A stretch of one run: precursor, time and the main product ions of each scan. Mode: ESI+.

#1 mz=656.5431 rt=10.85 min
mz:95.0817 int:7; mz:135.1179 int:9; mz:261.2211 int:8;
mz:279.2327 int:22; mz:297.2433 int:30; mz:315.2540 int:29;
mz:325.2759 int:17; mz:337.2353 int:100; mz:338.2390 int:6;
mz:347.2542 int:19

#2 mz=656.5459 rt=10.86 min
mz:261.2195 int:13; mz:279.2299 int:33; mz:280.2349 int:8;
mz:297.2413 int:31; mz:315.2515 int:32; mz:316.2610 int:9;
mz:325.2740 int:22; mz:337.2346 int:100; mz:338.2374 int:9;
mz:347.2549 int:22

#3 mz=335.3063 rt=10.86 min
mz:77.9090 int:3; mz:137.0466 int:6; mz:148.0981 int:4;
mz:161.1067 int:4; mz:239.2576 int:4; mz:294.9016 int:3;
mz:317.2999 int:19; mz:318.3043 int:9; mz:331.0637 int:4;
mz:335.3077 int:100

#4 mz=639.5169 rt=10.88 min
mz:81.0658 int:20; mz:261.2212 int:29; mz:279.2316 int:82;
mz:297.2428 int:100; mz:298.2420 int:30; mz:307.2695 int:21;
mz:315.2548 int:48; mz:325.2720 int:58; mz:622.5154 int:27;
mz:639.5235 int:27

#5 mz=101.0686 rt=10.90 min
mz:76.9257 int:4; mz:82.9344 int:6; mz:88.0238 int:13;
mz:90.9438 int:8; mz:98.0031 int:13; mz:101.0682 int:100

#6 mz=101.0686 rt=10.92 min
mz:97.0057 int:6; mz:98.0042 int:7; mz:101.0677 int:100

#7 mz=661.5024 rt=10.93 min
mz:216.0628 int:45; mz:217.0655 int:11; mz:312.2885 int:7;
mz:337.2347 int:91; mz:338.2380 int:16; mz:347.2577 int:21;
mz:348.2561 int:8; mz:524.5026 int:35; mz:659.4811 int:11;
mz:661.5010 int:100

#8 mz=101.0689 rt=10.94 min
mz:88.0204 int:6; mz:88.9996 int:5; mz:97.0258 int:7;
mz:98.0053 int:21; mz:101.0688 int:100

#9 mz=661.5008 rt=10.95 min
mz:216.0283 int:5; mz:216.0642 int:72; mz:294.2810 int:5;
mz:337.2364 int:34; mz:347.2584 int:13; mz:524.5051 int:32;
mz:525.5078 int:10; mz:659.4418 int:9; mz:659.4827 int:17;
mz:661.5005 int:100

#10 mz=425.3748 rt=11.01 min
mz:83.0814 int:16; mz:121.0990 int:29; mz:151.1118 int:22;
mz:165.0868 int:19; mz:175.1582 int:19; mz:183.0405 int:31;
mz:187.1458 int:32; mz:189.1617 int:20; mz:211.1529 int:17;
mz:425.3769 int:100

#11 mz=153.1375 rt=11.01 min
mz:110.0755 int:10; mz:153.1388 int:100

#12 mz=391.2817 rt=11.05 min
mz:93.0727 int:9; mz:95.0849 int:9; mz:111.0457 int:8;
mz:113.0567 int:9; mz:175.1462 int:8; mz:188.9671 int:8;
mz:353.2078 int:8; mz:359.2822 int:9; mz:383.3660 int:13;
mz:391.2843 int:100

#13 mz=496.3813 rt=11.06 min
mz:202.1241 int:34; mz:218.1587 int:19; mz:228.1389 int:19;
mz:230.1559 int:12; mz:300.2307 int:100; mz:301.2341 int:34;
mz:372.2542 int:28; mz:480.3428 int:19; mz:494.3635 int:17;
mz:496.3786 int:86

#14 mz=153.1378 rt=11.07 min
mz:128.9364 int:7; mz:130.9347 int:6; mz:153.1368 int:100

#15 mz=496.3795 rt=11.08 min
mz:202.1178 int:9; mz:203.1279 int:18; mz:215.1344 int:10;
mz:228.1387 int:34; mz:242.1477 int:10; mz:300.2321 int:90;
mz:301.2360 int:28; mz:372.2569 int:17; mz:494.3737 int:9;
mz:496.3831 int:100

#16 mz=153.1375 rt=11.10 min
mz:124.0704 int:8; mz:125.0924 int:4; mz:153.1375 int:100

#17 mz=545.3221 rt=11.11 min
mz:116.0683 int:6; mz:165.0896 int:8; mz:239.2290 int:2;
mz:392.2927 int:3; mz:429.3694 int:4; mz:542.4208 int:3;
mz:542.4836 int:2; mz:542.5369 int:6; mz:543.3873 int:8;
mz:545.3241 int:100

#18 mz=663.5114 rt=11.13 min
mz:101.0691 int:2; mz:252.2689 int:4; mz:337.2315 int:7;
mz:522.4870 int:30; mz:523.4947 int:13; mz:524.5036 int:21;
mz:525.5083 int:7; mz:660.4971 int:6; mz:661.5015 int:84;
mz:663.5159 int:100

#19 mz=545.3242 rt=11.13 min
mz:97.0990 int:5; mz:137.0590 int:6; mz:165.0927 int:9;
mz:257.0850 int:4; mz:542.3903 int:6; mz:542.4587 int:9;
mz:542.4992 int:7; mz:543.3730 int:15; mz:543.4269 int:9;
mz:545.3251 int:100

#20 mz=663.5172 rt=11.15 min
mz:270.2809 int:3; mz:312.2924 int:3; mz:337.2343 int:6;
mz:522.4871 int:35; mz:523.4853 int:8; mz:524.5020 int:13;
mz:525.4988 int:5; mz:660.4736 int:5; mz:661.5009 int:40;
mz:663.5136 int:100

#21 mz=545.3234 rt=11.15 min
mz:116.0690 int:11; mz:130.0550 int:6; mz:222.0784 int:10;
mz:380.8279 int:7; mz:448.6984 int:6; mz:542.5428 int:6;
mz:543.3721 int:19; mz:543.3896 int:19; mz:543.5407 int:6;
mz:545.3263 int:100

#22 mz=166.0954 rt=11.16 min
mz:119.0830 int:12; mz:120.0797 int:11; mz:124.0859 int:23;
mz:126.1145 int:11; mz:149.0669 int:13; mz:150.0654 int:10;
mz:152.0680 int:11; mz:161.9758 int:10; mz:166.0951 int:100

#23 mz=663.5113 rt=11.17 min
mz:253.2182 int:6; mz:337.2266 int:5; mz:522.4877 int:100;
mz:523.4939 int:37; mz:524.5013 int:25; mz:597.4313 int:6;
mz:660.5038 int:15; mz:661.4498 int:9; mz:661.4958 int:36;
mz:663.5132 int:98

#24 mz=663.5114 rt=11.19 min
mz:245.1820 int:7; mz:411.2958 int:4; mz:522.4902 int:100;
mz:523.4897 int:44; mz:524.4999 int:16; mz:660.4888 int:7;
mz:660.5548 int:4; mz:661.3770 int:4; mz:661.5054 int:31;
mz:663.5142 int:95

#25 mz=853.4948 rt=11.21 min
mz:295.1495 int:7; mz:309.1666 int:7; mz:383.1676 int:4;
mz:479.2606 int:7; mz:567.3016 int:3; mz:751.4138 int:2;
mz:807.9887 int:7; mz:850.0452 int:5; mz:850.5787 int:3;
mz:853.4954 int:100

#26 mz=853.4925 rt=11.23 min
mz:295.1501 int:9; mz:309.1655 int:5; mz:479.2635 int:6;
mz:480.2628 int:3; mz:581.3216 int:3; mz:751.4308 int:5;
mz:807.9959 int:6; mz:850.0460 int:4; mz:850.5586 int:2;
mz:853.4922 int:100

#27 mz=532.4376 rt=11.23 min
mz:116.0691 int:87; mz:117.0711 int:5; mz:137.0591 int:74;
mz:138.0617 int:5; mz:364.3169 int:5; mz:417.3723 int:27;
mz:418.3750 int:7; mz:529.3808 int:10; mz:530.3919 int:7;
mz:532.4364 int:100

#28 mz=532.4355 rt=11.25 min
mz:116.0693 int:54; mz:137.0579 int:46; mz:163.0729 int:4;
mz:364.3117 int:6; mz:364.8126 int:3; mz:417.3705 int:26;
mz:418.3733 int:9; mz:529.3662 int:3; mz:530.3643 int:3;
mz:532.4372 int:100

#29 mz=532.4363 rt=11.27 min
mz:116.0698 int:87; mz:117.0721 int:9; mz:137.0583 int:75;
mz:151.0751 int:5; mz:364.3092 int:9; mz:417.3722 int:49;
mz:529.3852 int:5; mz:530.4501 int:5; mz:530.4874 int:4;
mz:532.4356 int:100

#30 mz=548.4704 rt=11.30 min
mz:132.0992 int:12; mz:137.0578 int:71; mz:138.0630 int:10;
mz:373.2923 int:13; mz:374.3010 int:8; mz:417.3748 int:100;
mz:418.3753 int:16; mz:545.3828 int:16; mz:546.3804 int:14;
mz:546.4841 int:15

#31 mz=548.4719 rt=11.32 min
mz:133.1052 int:6; mz:137.0580 int:52; mz:218.1526 int:5;
mz:417.3748 int:59; mz:418.3731 int:12; mz:419.3736 int:6;
mz:545.3839 int:10; mz:546.4003 int:4; mz:546.4788 int:9;
mz:548.4792 int:100

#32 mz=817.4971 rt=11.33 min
mz:149.0947 int:22; mz:167.1060 int:50; mz:184.0717 int:23;
mz:185.1165 int:14; mz:259.1560 int:13; mz:273.1689 int:100;
mz:274.1717 int:10; mz:287.1849 int:12; mz:457.2764 int:9;
mz:527.3201 int:11

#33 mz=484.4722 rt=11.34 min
mz:168.0942 int:6; mz:252.2626 int:8; mz:282.2825 int:35;
mz:300.2932 int:36; mz:324.2731 int:13; mz:443.2453 int:6;
mz:469.3105 int:6; mz:481.3757 int:8; mz:482.3650 int:9;
mz:484.4675 int:100

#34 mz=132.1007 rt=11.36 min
mz:86.0943 int:51; mz:101.1104 int:4; mz:107.9469 int:8;
mz:111.0199 int:8; mz:118.0230 int:7; mz:121.9642 int:80;
mz:122.9628 int:5; mz:123.9353 int:7; mz:123.9657 int:12;
mz:132.1006 int:100

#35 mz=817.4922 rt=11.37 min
mz:125.0950 int:24; mz:149.0949 int:21; mz:167.1065 int:62;
mz:184.0727 int:41; mz:185.1165 int:17; mz:259.1555 int:12;
mz:273.1688 int:100; mz:274.1722 int:21; mz:527.3196 int:12;
mz:545.3273 int:14

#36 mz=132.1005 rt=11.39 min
mz:79.9946 int:7; mz:85.0262 int:6; mz:86.0940 int:63;
mz:107.0121 int:8; mz:109.0197 int:6; mz:115.9638 int:4;
mz:121.9406 int:5; mz:121.9645 int:69; mz:123.9652 int:29;
mz:132.0995 int:100

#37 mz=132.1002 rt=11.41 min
mz:74.9344 int:3; mz:79.0935 int:8; mz:86.0941 int:59;
mz:87.9866 int:4; mz:88.1007 int:4; mz:109.0163 int:4;
mz:111.0233 int:7; mz:121.9647 int:76; mz:123.9643 int:22;
mz:132.1004 int:100

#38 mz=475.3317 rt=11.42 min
mz:228.1383 int:5; mz:242.1535 int:3; mz:243.1578 int:3;
mz:258.1854 int:100; mz:259.1881 int:14; mz:459.3001 int:2;
mz:473.3037 int:17; mz:475.3279 int:6

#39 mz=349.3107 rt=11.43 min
mz:86.0565 int:4; mz:124.0483 int:3; mz:170.1889 int:3;
mz:177.1482 int:4; mz:271.8366 int:4; mz:293.2159 int:4;
mz:301.1683 int:4; mz:331.3187 int:11; mz:347.1684 int:7;
mz:349.3139 int:100

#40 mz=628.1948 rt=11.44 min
mz:223.0626 int:34; mz:225.0428 int:24; mz:285.0085 int:30;
mz:297.0885 int:18; mz:299.0627 int:41; mz:355.0704 int:72;
mz:356.0695 int:23; mz:359.0271 int:19; mz:371.1019 int:100;
mz:445.1197 int:26

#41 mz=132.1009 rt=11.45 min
mz:86.0938 int:78; mz:87.0977 int:8; mz:97.0107 int:4;
mz:106.0161 int:4; mz:111.0209 int:4; mz:115.9623 int:4;
mz:120.0257 int:4; mz:121.9648 int:100; mz:123.9612 int:8;
mz:132.0998 int:61

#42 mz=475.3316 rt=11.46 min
mz:214.1201 int:3; mz:215.1267 int:5; mz:216.1352 int:3;
mz:228.1399 int:7; mz:242.1577 int:4; mz:243.1621 int:5;
mz:258.1851 int:100; mz:259.1885 int:17; mz:473.2997 int:12;
mz:475.3260 int:4

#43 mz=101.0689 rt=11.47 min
mz:79.9932 int:6; mz:88.9857 int:4; mz:89.0011 int:8;
mz:97.0103 int:4; mz:98.0041 int:24; mz:99.0027 int:6;
mz:101.0679 int:100

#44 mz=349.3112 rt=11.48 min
mz:88.1098 int:12; mz:95.0853 int:5; mz:111.0404 int:5;
mz:121.0355 int:6; mz:135.0942 int:7; mz:213.1765 int:5;
mz:220.9441 int:6; mz:284.1612 int:5; mz:310.3162 int:8;
mz:349.3131 int:100

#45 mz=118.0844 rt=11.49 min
mz:80.9380 int:8; mz:104.9380 int:5; mz:108.0062 int:13;
mz:118.0841 int:100

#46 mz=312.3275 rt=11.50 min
mz:105.0413 int:7; mz:105.0717 int:8; mz:116.1070 int:10;
mz:137.1336 int:7; mz:176.1561 int:7; mz:265.9888 int:9;
mz:270.2761 int:12; mz:283.1696 int:9; mz:292.2152 int:7;
mz:312.3289 int:100

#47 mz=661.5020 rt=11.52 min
mz:184.0691 int:5; mz:304.6812 int:4; mz:355.2630 int:3;
mz:551.3287 int:4; mz:643.5385 int:3; mz:658.4405 int:4;
mz:658.4828 int:7; mz:659.4290 int:3; mz:659.4817 int:10;
mz:661.5027 int:100

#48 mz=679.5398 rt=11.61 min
mz:266.2845 int:12; mz:308.2872 int:9; mz:326.3026 int:15;
mz:536.5045 int:99; mz:537.5070 int:53; mz:538.5178 int:100;
mz:539.5237 int:61; mz:540.5380 int:9; mz:677.5200 int:44;
mz:679.5319 int:50

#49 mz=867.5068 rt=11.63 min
mz:167.1061 int:7; mz:184.0700 int:7; mz:295.1527 int:6;
mz:307.1477 int:6; mz:309.1682 int:16; mz:493.2768 int:9;
mz:763.4313 int:6; mz:865.3998 int:6; mz:865.4910 int:90;
mz:867.5109 int:100

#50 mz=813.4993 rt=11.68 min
mz:107.0834 int:10; mz:121.0990 int:7; mz:149.0952 int:7;
mz:167.1063 int:33; mz:184.0726 int:100; mz:273.1691 int:8;
mz:421.2588 int:5; mz:527.3220 int:13; mz:541.3365 int:20;
mz:810.6028 int:7

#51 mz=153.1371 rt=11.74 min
mz:95.0814 int:6; mz:135.9231 int:5; mz:153.1387 int:100

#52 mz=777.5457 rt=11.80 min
mz:126.0199 int:12; mz:184.0738 int:21; mz:337.2529 int:9;
mz:365.2679 int:14; mz:391.2803 int:9; mz:435.2679 int:15;
mz:462.2614 int:6; mz:480.2766 int:31; mz:498.2960 int:5;
mz:777.5488 int:100

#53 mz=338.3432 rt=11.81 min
mz:156.1373 int:8; mz:184.1728 int:7; mz:259.0683 int:6;
mz:268.8962 int:7; mz:284.2938 int:10; mz:296.3256 int:7;
mz:318.2966 int:11; mz:321.3136 int:11; mz:336.3159 int:8;
mz:338.3440 int:100

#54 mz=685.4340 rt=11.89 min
mz:114.0617 int:5; mz:216.0615 int:7; mz:470.1963 int:7;
mz:548.5084 int:14; mz:548.8222 int:5; mz:665.4739 int:6;
mz:682.5701 int:6; mz:683.4783 int:22; mz:683.5559 int:8;
mz:685.4382 int:100

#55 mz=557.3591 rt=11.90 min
mz:297.1097 int:6; mz:351.1533 int:8; mz:377.1734 int:19;
mz:419.2210 int:18; mz:420.2218 int:13; mz:421.2279 int:11;
mz:428.2720 int:8; mz:489.3026 int:9; mz:540.3704 int:7;
mz:557.3606 int:100

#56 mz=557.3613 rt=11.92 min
mz:351.1596 int:8; mz:352.1599 int:5; mz:377.1751 int:9;
mz:418.2104 int:5; mz:419.2184 int:17; mz:420.2303 int:17;
mz:421.2263 int:5; mz:540.3686 int:9; mz:554.5096 int:10;
mz:557.3624 int:100

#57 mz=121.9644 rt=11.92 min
mz:98.5000 int:2; mz:109.5140 int:3; mz:121.9650 int:100

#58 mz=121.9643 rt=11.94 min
mz:99.0071 int:4; mz:107.0102 int:4; mz:114.1175 int:3;
mz:118.9465 int:2; mz:121.9648 int:100

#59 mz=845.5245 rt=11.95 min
mz:125.0955 int:11; mz:167.1053 int:40; mz:185.1172 int:14;
mz:273.1696 int:51; mz:287.1850 int:100; mz:288.1901 int:14;
mz:541.3343 int:25; mz:555.3510 int:12; mz:559.3491 int:12;
mz:827.5167 int:12

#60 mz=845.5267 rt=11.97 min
mz:125.0937 int:13; mz:149.0947 int:12; mz:167.1061 int:37;
mz:185.1179 int:14; mz:273.1695 int:59; mz:287.1846 int:100;
mz:288.1864 int:15; mz:541.3369 int:24; mz:559.3465 int:13;
mz:827.5114 int:11

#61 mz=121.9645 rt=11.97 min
mz:121.9641 int:100; mz:122.0423 int:2; mz:122.0964 int:1

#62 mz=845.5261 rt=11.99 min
mz:125.0947 int:11; mz:149.0951 int:14; mz:167.1064 int:41;
mz:273.1686 int:69; mz:287.1849 int:100; mz:288.1891 int:18;
mz:541.3350 int:23; mz:555.3568 int:13; mz:559.3500 int:15;
mz:827.5143 int:14

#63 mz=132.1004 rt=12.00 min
mz:86.0942 int:21; mz:97.0076 int:5; mz:121.9388 int:3;
mz:121.9652 int:100; mz:123.9674 int:10; mz:132.0999 int:37

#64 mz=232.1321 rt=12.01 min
mz:116.9684 int:9; mz:161.0640 int:11; mz:161.1268 int:10;
mz:164.9199 int:15; mz:172.0940 int:11; mz:176.1067 int:15;
mz:189.0770 int:11; mz:204.1001 int:90; mz:207.1120 int:9;
mz:232.1307 int:100

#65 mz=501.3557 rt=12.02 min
mz:149.0579 int:3; mz:247.0895 int:3; mz:300.2934 int:4;
mz:375.2897 int:19; mz:485.4261 int:5; mz:498.4860 int:23;
mz:499.2895 int:3; mz:499.3511 int:7; mz:499.4966 int:9;
mz:501.3551 int:100

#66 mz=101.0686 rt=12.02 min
mz:98.0071 int:10; mz:101.0680 int:100

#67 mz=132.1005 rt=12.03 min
mz:86.0934 int:46; mz:87.0953 int:6; mz:90.9730 int:8;
mz:98.0066 int:6; mz:109.0165 int:6; mz:118.9640 int:5;
mz:121.9645 int:100; mz:123.9624 int:10; mz:132.1017 int:43

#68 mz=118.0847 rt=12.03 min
mz:76.9290 int:4; mz:93.9566 int:8; mz:94.9401 int:6;
mz:101.0576 int:7; mz:108.9398 int:6; mz:118.0845 int:100

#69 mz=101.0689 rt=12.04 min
mz:88.9964 int:6; mz:98.0066 int:12; mz:101.0687 int:100

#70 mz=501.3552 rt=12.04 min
mz:149.0484 int:3; mz:163.0737 int:3; mz:303.1861 int:3;
mz:375.2851 int:12; mz:376.2996 int:3; mz:485.4369 int:4;
mz:498.3722 int:3; mz:498.4830 int:7; mz:499.3826 int:4;
mz:501.3549 int:100

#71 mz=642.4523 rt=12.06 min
mz:279.2318 int:5; mz:321.2397 int:31; mz:322.2445 int:5;
mz:325.2723 int:7; mz:326.2762 int:3; mz:347.2556 int:100;
mz:348.2596 int:15; mz:472.2888 int:3; mz:624.4401 int:6;
mz:642.4526 int:7

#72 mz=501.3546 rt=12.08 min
mz:282.2781 int:5; mz:300.2874 int:4; mz:301.2712 int:4;
mz:375.2835 int:21; mz:376.2908 int:12; mz:498.4939 int:8;
mz:499.3176 int:4; mz:499.4047 int:4; mz:499.5227 int:6;
mz:501.3555 int:100

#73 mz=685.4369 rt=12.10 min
mz:184.0723 int:19; mz:259.1393 int:3; mz:263.2412 int:3;
mz:387.2333 int:4; mz:681.4642 int:3; mz:682.4556 int:5;
mz:682.6037 int:5; mz:683.4855 int:12; mz:683.5256 int:10;
mz:685.4371 int:100

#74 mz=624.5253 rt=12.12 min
mz:123.1144 int:8; mz:211.1716 int:7; mz:243.2083 int:11;
mz:261.2216 int:20; mz:279.2304 int:39; mz:307.2625 int:43;
mz:308.2635 int:8; mz:325.2744 int:100; mz:326.2784 int:21;
mz:621.5016 int:10

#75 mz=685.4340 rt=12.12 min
mz:117.0880 int:3; mz:184.0724 int:18; mz:291.8221 int:4;
mz:361.2196 int:4; mz:387.2505 int:5; mz:666.5293 int:3;
mz:682.5044 int:5; mz:683.5256 int:11; mz:683.6013 int:3;
mz:685.4361 int:100

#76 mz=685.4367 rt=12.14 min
mz:87.0395 int:4; mz:184.0716 int:10; mz:361.2307 int:5;
mz:443.3509 int:4; mz:672.3936 int:4; mz:682.4624 int:6;
mz:682.5166 int:6; mz:683.4989 int:11; mz:683.6066 int:4;
mz:685.4330 int:100

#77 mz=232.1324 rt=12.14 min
mz:125.0705 int:10; mz:160.0726 int:13; mz:184.8844 int:11;
mz:190.0818 int:8; mz:191.1165 int:9; mz:204.1030 int:85;
mz:205.1027 int:9; mz:217.1111 int:18; mz:221.0280 int:12;
mz:232.1343 int:100

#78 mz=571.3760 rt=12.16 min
mz:298.1181 int:6; mz:351.1567 int:6; mz:379.1848 int:8;
mz:432.2320 int:6; mz:433.2298 int:10; mz:434.2408 int:21;
mz:435.2484 int:7; mz:568.4075 int:6; mz:569.4327 int:4;
mz:571.3773 int:100

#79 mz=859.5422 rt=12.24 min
mz:149.0934 int:18; mz:167.1054 int:49; mz:185.1200 int:12;
mz:273.1702 int:12; mz:287.1861 int:100; mz:288.1876 int:20;
mz:301.1952 int:9; mz:555.3526 int:21; mz:573.3668 int:9;
mz:841.5341 int:10

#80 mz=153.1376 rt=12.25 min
mz:111.0717 int:4; mz:125.1025 int:4; mz:153.1375 int:100

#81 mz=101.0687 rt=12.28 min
mz:89.1150 int:3; mz:98.0043 int:17; mz:101.0690 int:100

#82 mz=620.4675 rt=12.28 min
mz:95.0831 int:19; mz:257.2118 int:100; mz:271.2270 int:28;
mz:279.2333 int:20; mz:350.2477 int:14; mz:364.2611 int:38;
mz:380.2181 int:18; mz:479.4448 int:30; mz:605.5151 int:53;
mz:620.4703 int:65

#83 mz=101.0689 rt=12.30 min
mz:81.6131 int:5; mz:91.5017 int:10; mz:93.0181 int:4;
mz:95.1817 int:10; mz:101.0690 int:100

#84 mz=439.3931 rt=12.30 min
mz:95.0822 int:12; mz:121.0984 int:28; mz:149.1339 int:19;
mz:159.1167 int:11; mz:163.1467 int:20; mz:219.1743 int:13;
mz:219.2098 int:11; mz:421.3865 int:15; mz:422.3903 int:12;
mz:439.3889 int:100

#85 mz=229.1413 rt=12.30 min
mz:118.0460 int:7; mz:135.1060 int:10; mz:146.0558 int:7;
mz:161.0837 int:11; mz:175.0976 int:18; mz:181.9718 int:11;
mz:191.0218 int:9; mz:204.1087 int:9; mz:217.1004 int:8;
mz:229.1405 int:100

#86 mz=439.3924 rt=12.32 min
mz:86.1034 int:15; mz:91.0566 int:17; mz:131.0826 int:16;
mz:135.1080 int:15; mz:147.1134 int:22; mz:163.1459 int:22;
mz:219.1755 int:16; mz:219.2141 int:26; mz:379.3353 int:16;
mz:439.3949 int:100

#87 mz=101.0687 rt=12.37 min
mz:88.0026 int:4; mz:101.0688 int:100

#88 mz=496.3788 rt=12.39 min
mz:172.0732 int:6; mz:173.0803 int:8; mz:186.0909 int:4;
mz:188.1048 int:3; mz:201.1148 int:45; mz:202.1203 int:7;
mz:216.1380 int:100; mz:217.1397 int:11; mz:494.3645 int:6;
mz:496.3794 int:14

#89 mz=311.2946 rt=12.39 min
mz:93.0680 int:12; mz:95.0839 int:39; mz:109.0947 int:16;
mz:135.1143 int:23; mz:153.1611 int:12; mz:247.2447 int:16;
mz:265.2484 int:50; mz:266.2706 int:36; mz:309.1222 int:12;
mz:311.2956 int:100

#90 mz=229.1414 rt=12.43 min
mz:133.0918 int:5; mz:145.9518 int:5; mz:149.0716 int:7;
mz:160.0776 int:9; mz:165.9876 int:7; mz:184.8887 int:11;
mz:186.9808 int:16; mz:187.1683 int:6; mz:189.1191 int:8;
mz:229.1410 int:100

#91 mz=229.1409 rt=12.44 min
mz:90.9793 int:9; mz:128.9510 int:8; mz:146.0948 int:15;
mz:148.0822 int:9; mz:150.0609 int:7; mz:163.0046 int:11;
mz:189.0774 int:13; mz:189.1230 int:13; mz:204.1014 int:47;
mz:229.1414 int:100

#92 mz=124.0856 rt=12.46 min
mz:83.0583 int:1; mz:116.9713 int:1; mz:121.9675 int:1;
mz:124.0852 int:100

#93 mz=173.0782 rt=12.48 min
mz:113.0318 int:8; mz:131.0848 int:5; mz:133.9091 int:7;
mz:147.0908 int:10; mz:151.9754 int:11; mz:155.0699 int:8;
mz:156.0882 int:12; mz:173.0771 int:100

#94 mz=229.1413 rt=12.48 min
mz:82.9427 int:4; mz:115.9627 int:7; mz:124.0850 int:7;
mz:158.0947 int:6; mz:162.9707 int:9; mz:162.9980 int:7;
mz:163.9592 int:10; mz:203.0970 int:7; mz:204.1014 int:15;
mz:229.1413 int:100

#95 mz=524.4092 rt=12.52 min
mz:201.1155 int:9; mz:228.1385 int:17; mz:242.1530 int:9;
mz:280.2619 int:8; mz:298.2770 int:10; mz:300.2331 int:70;
mz:301.2360 int:17; mz:400.2863 int:25; mz:508.3777 int:10;
mz:524.4117 int:100

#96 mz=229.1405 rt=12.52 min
mz:118.9710 int:9; mz:119.9732 int:15; mz:160.0725 int:7;
mz:167.1366 int:8; mz:170.1875 int:12; mz:184.8725 int:9;
mz:186.9794 int:8; mz:189.1165 int:16; mz:204.1049 int:13;
mz:229.1368 int:100

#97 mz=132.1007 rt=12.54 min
mz:86.0952 int:37; mz:88.0000 int:4; mz:97.0047 int:4;
mz:110.0135 int:4; mz:111.0192 int:4; mz:115.9601 int:8;
mz:121.9642 int:100; mz:122.9681 int:4; mz:123.9613 int:16;
mz:132.0995 int:44

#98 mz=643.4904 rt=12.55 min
mz:335.2070 int:6; mz:337.2400 int:6; mz:341.2652 int:6;
mz:361.1926 int:7; mz:361.2339 int:6; mz:640.4589 int:9;
mz:640.6392 int:8; mz:641.4686 int:43; mz:641.5438 int:10;
mz:643.4948 int:100

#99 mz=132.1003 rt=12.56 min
mz:86.0934 int:35; mz:97.0096 int:3; mz:110.0135 int:4;
mz:115.9609 int:4; mz:121.9649 int:100; mz:123.9634 int:23;
mz:132.1004 int:32

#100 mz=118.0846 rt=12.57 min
mz:76.9285 int:5; mz:118.0847 int:100

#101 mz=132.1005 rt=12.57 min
mz:86.0925 int:39; mz:88.0012 int:3; mz:100.0117 int:4;
mz:106.0134 int:4; mz:107.0089 int:4; mz:111.0166 int:9;
mz:115.9607 int:5; mz:121.9630 int:100; mz:123.9613 int:18;
mz:132.1010 int:25

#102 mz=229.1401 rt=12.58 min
mz:90.9737 int:20; mz:124.0854 int:12; mz:148.0878 int:12;
mz:166.0741 int:7; mz:168.0770 int:9; mz:184.8855 int:8;
mz:187.9752 int:7; mz:188.1231 int:8; mz:204.1027 int:31;
mz:229.1399 int:100

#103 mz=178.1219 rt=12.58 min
mz:137.1036 int:9; mz:178.1236 int:100

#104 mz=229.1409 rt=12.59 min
mz:119.9737 int:5; mz:145.9547 int:11; mz:146.0879 int:6;
mz:185.1078 int:6; mz:186.9822 int:7; mz:189.0723 int:6;
mz:200.9692 int:9; mz:204.0997 int:13; mz:216.0679 int:7;
mz:229.1403 int:100

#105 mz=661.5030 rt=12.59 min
mz:232.1319 int:5; mz:358.2377 int:5; mz:363.2506 int:9;
mz:364.2492 int:6; mz:522.5198 int:14; mz:523.5295 int:6;
mz:658.4719 int:10; mz:658.5355 int:13; mz:659.5222 int:19;
mz:661.5020 int:100

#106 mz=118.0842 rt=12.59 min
mz:80.9382 int:16; mz:94.9406 int:7; mz:118.0863 int:100

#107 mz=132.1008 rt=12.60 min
mz:86.0938 int:31; mz:88.9987 int:4; mz:91.9775 int:4;
mz:97.0065 int:4; mz:107.0153 int:5; mz:110.9994 int:3;
mz:120.0235 int:3; mz:121.9638 int:100; mz:123.9630 int:23;
mz:132.1011 int:23

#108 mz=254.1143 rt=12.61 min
mz:87.0289 int:8; mz:87.0426 int:18; mz:90.9772 int:17;
mz:136.0478 int:18; mz:177.0559 int:8; mz:211.0566 int:10;
mz:217.0796 int:16; mz:229.0705 int:11; mz:239.0909 int:100;
mz:240.0919 int:13

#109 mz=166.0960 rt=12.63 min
mz:80.9466 int:9; mz:83.0557 int:14; mz:120.0771 int:17;
mz:124.0839 int:85; mz:125.0676 int:11; mz:125.0850 int:31;
mz:148.0882 int:13; mz:149.9387 int:15; mz:166.0957 int:100

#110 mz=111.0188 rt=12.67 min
mz:88.0020 int:64; mz:91.0073 int:14; mz:97.0074 int:100;
mz:99.9470 int:11; mz:100.0121 int:31; mz:100.9462 int:13;
mz:106.0002 int:14; mz:106.0144 int:33; mz:107.0106 int:10;
mz:109.0171 int:16

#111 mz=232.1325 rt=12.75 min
mz:130.0856 int:7; mz:135.0982 int:7; mz:146.0986 int:9;
mz:148.1126 int:8; mz:189.0788 int:10; mz:204.0749 int:10;
mz:204.1037 int:99; mz:204.1828 int:7; mz:217.0991 int:7;
mz:232.1308 int:100

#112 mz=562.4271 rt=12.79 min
mz:262.2548 int:5; mz:294.1107 int:11; mz:295.1179 int:14;
mz:308.1297 int:28; mz:350.1758 int:8; mz:364.1923 int:9;
mz:546.3893 int:5; mz:559.3820 int:7; mz:559.4344 int:8;
mz:562.4238 int:100

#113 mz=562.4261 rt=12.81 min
mz:294.1115 int:10; mz:295.1217 int:5; mz:308.1293 int:22;
mz:309.1313 int:7; mz:350.1758 int:7; mz:364.1886 int:5;
mz:406.2357 int:6; mz:546.3846 int:5; mz:547.4067 int:5;
mz:562.4259 int:100

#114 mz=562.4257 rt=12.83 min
mz:262.2516 int:6; mz:264.2686 int:10; mz:294.1119 int:17;
mz:295.1187 int:8; mz:308.1255 int:16; mz:308.2960 int:5;
mz:420.2578 int:6; mz:542.4969 int:15; mz:543.4930 int:7;
mz:562.4258 int:100

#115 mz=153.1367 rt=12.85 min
mz:110.0641 int:3; mz:110.0722 int:5; mz:153.1380 int:100

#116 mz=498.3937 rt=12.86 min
mz:172.0772 int:3; mz:173.0790 int:3; mz:186.0903 int:3;
mz:188.1043 int:4; mz:201.1150 int:24; mz:202.1158 int:4;
mz:216.1388 int:100; mz:217.1399 int:15; mz:496.4117 int:3;
mz:498.3928 int:9

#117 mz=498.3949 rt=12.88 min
mz:172.0761 int:5; mz:174.0888 int:5; mz:186.0922 int:5;
mz:188.1078 int:4; mz:201.1157 int:35; mz:202.1176 int:5;
mz:216.1378 int:100; mz:217.1400 int:13; mz:496.4143 int:5;
mz:498.4008 int:10

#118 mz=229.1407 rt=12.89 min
mz:114.9442 int:10; mz:119.9623 int:11; mz:140.9917 int:7;
mz:147.0902 int:6; mz:172.0962 int:10; mz:181.9794 int:11;
mz:189.0791 int:11; mz:202.0840 int:7; mz:204.0993 int:34;
mz:229.1403 int:100

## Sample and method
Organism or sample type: Mus musculus
Acquired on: maXis
Preparation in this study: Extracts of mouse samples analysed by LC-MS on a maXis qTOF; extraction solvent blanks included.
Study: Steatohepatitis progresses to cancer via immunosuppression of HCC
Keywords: HCC, NAFLD, NASH
Repository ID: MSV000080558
